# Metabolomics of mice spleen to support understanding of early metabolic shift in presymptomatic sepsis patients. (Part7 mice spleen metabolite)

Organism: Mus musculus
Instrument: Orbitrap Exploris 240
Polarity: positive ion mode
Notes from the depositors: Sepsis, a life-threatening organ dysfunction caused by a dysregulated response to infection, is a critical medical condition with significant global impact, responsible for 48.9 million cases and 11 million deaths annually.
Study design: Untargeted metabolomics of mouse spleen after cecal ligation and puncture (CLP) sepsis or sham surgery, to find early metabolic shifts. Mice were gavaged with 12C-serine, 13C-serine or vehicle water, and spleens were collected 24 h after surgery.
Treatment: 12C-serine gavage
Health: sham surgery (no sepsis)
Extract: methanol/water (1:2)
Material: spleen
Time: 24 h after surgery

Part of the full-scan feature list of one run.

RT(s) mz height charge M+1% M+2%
565 443.241 1.4e5 - - -
566 739.606 1.2e6 1 45 12
566 402.338 5.3e5 1 25 -
566 267.268 5.1e5 - - -
566 719.445 3.6e5 2 75 -
566 416.354 2.4e5 - - -
566 741.459 2.3e5 2 61 -
566 413.251 2.1e5 - - -
566 288.217 2.1e5 - - -
566 293.173 1.8e5 - - -
566 408.296 1.2e5 - - -
566 344.226 3.5e5 - - -
566 557.348 1.3e5 - - -
567 371.327 1.3e6 1 24 -
567 697.432 5.1e5 2 75 -
567 364.227 2.7e5 - - -
567 401.342 1.9e5 - - -
567 393.309 1.7e5 - - -
567 623.453 1.7e5 - - -
567 115.039 1.4e5 - - -
567 385.312 1.2e5 - - -
567 179.107 1.1e5 - - -
567 99.044 1.1e5 - - -
568 675.419 7.5e5 2 64 -
568 615.456 3.2e5 - - -
568 87.077 2.3e5 - - -
568 378.348 1.8e5 - - -
568 215.093 1.3e5 - - -
568 653.406 9.2e5 2 77 -
569 592.373 1.3e6 1 33 9
570 601.440 1.8e5 2 66 -
571 258.243 1.0e6 1 16 -
571 660.489 1.8e5 - - -
572 616.462 2.9e5 - - -
572 143.070 1.1e5 - - -
572 636.399 1.1e6 1 36 -
572 107.070 1.0e6 - - -
572 425.215 8.9e5 1 23 -
572 329.160 8.3e5 - - -
572 269.209 3.0e5 - - -
572 264.253 2.8e5 - - -
572 361.222 2.4e5 - - -
572 280.225 2.3e5 - - -
572 572.437 2.0e5 - - -
572 115.039 1.6e5 - - -
572 441.189 1.1e5 - - -
573 528.411 2.7e5 - - -
573 513.321 1.1e5 - - -
574 484.384 3.3e5 - - -
574 408.253 1.6e5 - - -
574 680.425 7.4e5 1 40 -
574 600.468 6.0e5 1 33 -
574 308.280 4.4e5 - - -
574 440.358 2.8e5 - - -
574 352.306 2.3e5 - - -
575 494.324 9.5e5 1 23 -
575 291.253 9.5e5 1 15 -
575 284.331 6.0e5 1 22 -
575 396.332 3.6e5 - - -
575 335.279 2.7e5 - - -
575 579.426 1.7e5 2 57 -
576 330.337 5.7e5 1 22 -
576 936.568 4.7e5 1 68 -
576 293.209 1.4e5 - - -
576 644.494 2.2e5 - - -
577 455.288 9.6e5 2 59 -
577 892.542 8.2e5 1 53 14
577 724.451 4.6e5 1 36 -
577 341.172 2.5e5 - - -
577 298.274 1.7e5 - - -
578 848.516 1.0e6 1 62 22
578 433.274 4.1e5 2 60 -
578 320.243 2.1e5 - - -
578 241.216 2.0e5 - - -
578 768.477 1.9e5 - - -
578 280.263 1.1e5 - - -
579 387.274 2.2e5 - - -
579 452.280 1.7e5 - - -
579 298.347 1.1e5 - - -
579 405.285 8.9e5 1 27 -
579 375.290 4.7e5 2 45 -
579 366.777 1.4e5 - - -
579 121.101 1.3e5 - - -
579 443.240 1.1e5 - - -
580 185.117 9.8e5 - - -
580 231.159 8.4e5 1 13 -
580 318.264 7.2e5 1 14 -
580 397.304 4.6e5 - - -
580 593.442 3.3e5 2 65 -
580 199.133 2.2e5 - - -
580 325.178 2.1e5 - - -
580 497.309 1.1e5 - - -
581 716.437 1.2e6 1 48 11
581 227.164 2.3e5 - - -
581 139.112 2.0e5 - - -
581 557.348 1.2e5 - - -
581 672.411 9.9e5 1 49 11
581 419.819 1.5e5 2 62 -
581 301.216 1.3e5 - - -
583 628.384 7.4e5 1 40 11
583 441.330 1.8e5 - - -
583 332.279 1.7e5 - - -
583 557.414 1.7e5 2 66 -
583 74.096 9.5e5 - - -
583 584.358 5.4e5 1 42 -
583 496.306 2.8e5 - - -
583 177.112 1.7e5 - - -
583 71.049 1.3e5 - - -
584 372.347 4.4e5 - - -
584 540.332 3.8e5 1 50 -
584 394.329 2.1e5 - - -
585 115.039 1.4e5 - - -
587 343.296 2.2e5 - - -
587 267.194 1.8e5 - - -
588 406.120 2.5e5 - - -
588 376.297 1.2e5 - - -
589 227.201 2.9e5 - - -
589 571.429 2.4e5 1 30 -
589 209.190 1.6e5 - - -
589 535.400 1.5e5 - - -
589 244.227 1.1e5 - - -
590 299.222 1.3e5 - - -
591 214.217 2.0e5 - - -
591 383.141 1.6e5 - - -
591 240.232 1.1e5 - - -
593 571.931 1.6e5 - - -
593 301.238 1.6e5 - - -
593 494.324 1.1e5 - - -
594 343.332 6.4e5 1 23 -
594 289.237 1.9e5 - - -
595 311.220 1.3e5 - - -
596 243.195 1.6e5 - - -
596 127.112 1.3e5 - - -
597 285.242 3.2e5 - - -
597 356.352 1.6e5 - - -
597 276.290 1.4e5 - - -
597 329.211 2.0e5 - - -
597 614.448 1.2e5 - - -
597 513.387 1.1e5 - - -
598 568.340 7.0e5 1 35 -
598 570.422 1.3e5 - - -
599 463.131 9.9e5 1 36 25
599 480.157 3.0e5 - - -
599 371.101 2.5e5 - - -
599 445.120 2.3e5 - - -
599 297.082 2.2e5 - - -
599 223.064 1.6e5 - - -
599 526.395 1.5e5 - - -
599 482.369 1.1e5 - - -
601 549.416 2.2e5 2 67 -
601 566.322 2.7e5 - - -
602 353.230 3.4e5 1 22 -
602 367.251 1.9e5 - - -
602 358.241 1.7e5 - - -
602 400.342 1.6e5 - - -
602 542.322 1.4e5 - - -
603 272.258 1.3e6 1 16 -
603 294.240 3.0e5 - - -
603 309.240 1.2e5 - - -
604 398.232 1.3e5 - - -
607 115.039 1.6e5 - - -
607 360.363 2.0e5 - - -
609 87.077 2.3e5 - - -
609 228.232 9.0e5 1 18 -
609 250.214 1.9e5 - - -
611 321.240 1.3e5 - - -
612 299.258 7.4e5 1 21 -
612 313.274 4.7e5 - - -
613 87.085 1.3e5 - - -
613 387.322 1.3e5 - - -
615 261.242 5.5e5 - - -
615 320.316 2.1e5 - - -
616 527.403 2.0e5 2 61 -
616 303.289 1.8e5 - - -
616 521.829 1.1e5 - - -
616 363.172 7.9e5 1 25 -
616 385.154 4.9e5 1 22 -
616 394.214 1.8e5 - - -
616 311.295 1.6e5 - - -
617 305.269 1.5e5 - - -
618 283.263 3.8e5 1 21 -
618 654.259 1.5e5 - - -
618 325.235 1.3e5 - - -
620 544.340 4.0e5 - - -
624 520.339 2.8e5 - - -
624 570.356 1.2e5 - - -
627 471.236 4.6e5 1 31 -
627 444.299 3.8e5 1 18 -
627 347.316 1.7e5 - - -
628 364.342 5.1e5 1 21 -
628 449.254 2.8e5 - - -
628 371.101 2.7e5 1 31 -
628 487.211 2.1e5 - - -
630 228.232 3.8e5 - - -
632 314.269 1.9e5 - - -
632 689.525 1.2e5 - - -
632 505.390 1.5e5 - - -
632 631.392 1.1e5 - - -
633 644.495 4.0e5 1 32 -
634 279.232 1.6e5 - - -
635 600.468 5.3e5 1 32 -
636 488.325 7.9e5 1 27 -
636 408.368 5.9e5 1 29 -
636 379.238 4.5e5 1 32 -
636 515.262 3.2e5 - - -
636 493.281 2.6e5 1 29 -
636 362.212 1.6e5 - - -
636 384.194 1.2e5 - - -
636 556.442 5.6e5 1 32 -
636 250.086 2.9e5 - - -
636 496.340 1.7e5 - - -
636 391.341 1.1e5 - - -
637 546.355 1.4e5 - - -
638 572.453 1.1e5 - - -
638 194.115 6.9e5 - - -
638 285.242 6.6e5 1 18 -
638 155.107 5.2e5 - - -
638 188.128 2.6e5 - - -
638 173.117 2.3e5 - - -
638 189.112 1.4e5 - - -
638 135.080 1.2e5 - - -
638 320.279 1.1e5 - - -
639 172.133 8.5e5 1 10 -
639 303.253 7.5e5 1 15 -
639 468.390 4.9e5 1 29 -
639 352.246 1.7e5 - - -
639 125.096 1.4e5 - - -
639 341.209 1.5e5 - - -
640 749.464 1.6e5 2 76 -
640 776.573 1.3e5 - - -
641 727.450 2.4e5 2 83 -
641 732.547 2.1e5 - - -
642 559.289 1.1e5 - - -
643 532.351 7.9e5 1 27 -
643 452.395 7.7e5 1 24 -
643 261.221 2.1e5 - - -
643 688.521 3.2e5 1 37 -
643 401.337 1.9e5 - - -
644 705.437 2.4e5 2 91 -
644 457.350 1.3e5 - - -
645 683.424 3.8e5 2 102 -
647 661.411 5.0e5 2 87 -
647 483.377 1.1e5 - - -
647 369.428 1.2e5 - - -
649 639.398 6.5e5 2 73 -
649 236.072 1.1e5 - - -
649 512.416 5.5e5 1 43 -
649 368.425 3.4e5 - - -
650 496.421 8.2e5 1 30 -
650 576.378 3.6e5 1 33 -
650 507.369 1.3e5 - - -
651 617.385 7.7e5 2 77 -
651 716.515 1.2e5 - - -
652 595.372 8.6e5 2 79 -
652 336.326 3.1e5 1 32 -
652 485.356 1.5e5 - - -
652 281.247 1.3e5 - - -
652 469.393 1.3e5 - - -
653 424.363 3.7e5 - - -
653 672.490 1.4e5 - - -
653 463.342 1.9e5 - - -
654 573.359 9.8e5 2 73 -
655 441.330 1.8e5 2 49 -
656 628.463 2.1e5 1 35 -
656 558.403 1.1e5 - - -
657 551.345 9.1e5 2 67 -
657 540.447 4.6e5 1 30 -
657 620.404 2.6e5 - - -
657 820.600 1.1e5 - - -
658 399.358 5.5e5 1 25 -
658 584.438 2.3e5 1 33 -
658 776.573 2.0e5 - - -
658 536.390 1.3e5 - - -
658 700.263 1.2e5 - - -
658 468.290 1.1e5 - - -
659 529.332 7.8e5 2 72 -
660 685.436 4.2e5 - - -
660 732.547 3.6e5 1 36 -
660 461.363 1.1e5 - - -
660 469.295 1.0e5 - - -
660 507.319 6.3e5 2 66 -
661 688.521 4.4e5 1 46 -
661 540.411 2.3e5 1 35 -
661 237.221 2.2e5 - - -
661 664.428 1.6e5 - - -
662 253.214 7.7e5 1 15 -
662 255.232 3.5e5 1 21 -
662 584.473 2.4e5 1 34 -
662 952.578 2.3e5 1 48 -
662 485.306 4.1e5 - - -
664 644.494 5.6e5 1 39 -
664 496.384 1.8e5 - - -
664 522.355 1.5e5 - - -
665 600.468 7.1e5 1 31 -
665 908.552 3.4e5 1 55 18
665 71.086 2.5e5 - - -
665 496.340 1.6e5 - - -
666 682.487 2.1e5 - - -
666 463.293 1.8e5 - - -
666 708.457 1.2e5 - - -
666 413.266 1.1e6 1 26 -
666 556.442 9.1e5 1 30 -
666 429.240 1.8e5 - - -
666 628.499 1.1e5 - - -
667 358.368 2.0e5 - - -
667 452.358 1.1e5 - - -
667 422.327 1.1e5 - - -
668 864.526 4.4e5 1 61 -
668 512.416 1.1e6 1 30 7
668 312.362 1.8e5 - - -
670 468.390 1.3e6 1 28 -
670 820.500 4.3e5 1 56 -
670 292.285 3.2e5 - - -
670 297.240 2.1e5 - - -
671 675.261 1.6e5 - - -
671 512.316 1.2e5 - - -
672 424.363 1.2e6 1 31 8
672 659.288 3.4e5 - - -
672 637.305 2.6e5 1 34 -
672 513.322 1.0e5 - - -
672 380.337 9.6e5 1 22 -
672 363.311 5.4e5 1 21 -
672 776.473 4.3e5 1 53 -
672 684.296 1.4e5 - - -
673 698.264 9.7e5 - - -
673 336.311 6.1e5 1 24 -
673 686.439 2.0e5 - - -
674 319.284 9.9e5 1 18 -
674 540.410 2.2e5 - - -
675 732.447 4.2e5 1 49 -
675 129.055 1.0e5 - - -
676 269.247 3.8e5 - - -
676 556.342 1.4e5 - - -
677 557.347 1.5e5 - - -
677 701.408 1.5e5 - - -
677 309.240 1.1e5 - - -
677 448.336 1.1e5 - - -
678 688.420 3.5e5 1 45 -
678 644.395 2.6e5 1 57 -
678 280.263 2.2e5 - - -
679 660.308 9.0e5 1 33 -
679 834.614 1.4e5 - - -
680 600.368 1.9e5 1 53 -
680 426.324 1.6e5 - - -
680 609.380 1.1e5 - - -
680 349.237 1.8e5 - - -
681 691.350 1.8e5 - - -
683 699.267 3.0e5 - - -
683 790.588 1.4e5 1 53 -
683 572.372 1.2e5 - - -
684 746.563 2.7e5 1 40 -
684 289.274 2.1e5 - - -
686 470.350 1.1e5 - - -
686 683.294 6.3e5 - - -
686 702.536 4.4e5 1 40 -
687 658.510 6.4e5 1 41 -
688 554.410 1.9e5 - - -
690 614.484 7.2e5 1 38 -
690 513.415 1.8e5 - - -
691 553.408 5.3e5 - - -
691 548.452 2.2e5 - - -
692 570.458 9.1e5 1 33 -
693 526.431 9.1e5 1 29 -
695 694.496 1.6e5 1 48 -
696 482.405 7.6e5 1 31 -
698 438.379 6.4e5 - - -
698 371.363 3.3e5 - - -
699 255.232 4.5e5 1 20 -
699 394.353 2.6e5 - - -
699 272.258 1.9e5 - - -
699 377.326 1.7e5 - - -
699 277.214 1.3e5 - - -
699 237.221 1.4e5 - - -
700 315.253 4.6e5 1 26 -
700 339.251 1.4e5 - - -
701 747.566 1.1e5 - - -
703 746.562 2.4e5 - - -
703 393.298 2.6e5 1 26 -
705 371.316 1.1e6 1 28 -
705 371.101 2.7e5 1 30 -
705 427.378 2.3e5 1 32 -
705 270.315 1.4e5 - - -
705 554.176 5.4e5 1 44 31
706 658.510 5.3e5 1 36 -
707 340.358 2.0e5 - - -
709 430.389 6.8e5 1 26 -
709 614.484 6.4e5 - - -
709 369.384 2.2e5 - - -
712 527.435 2.7e5 - - -
714 730.531 1.3e5 - - -
714 686.505 1.5e5 1 52 -
715 440.410 4.0e5 1 40 -
715 377.229 2.5e5 - - -
715 348.274 1.1e5 - - -
716 270.279 1.6e5 - - -
717 642.479 2.5e5 1 44 -
718 200.164 1.1e5 - - -
719 300.290 3.6e5 1 23 -
720 388.394 2.1e5 1 41 -
720 598.452 2.7e5 1 40 -
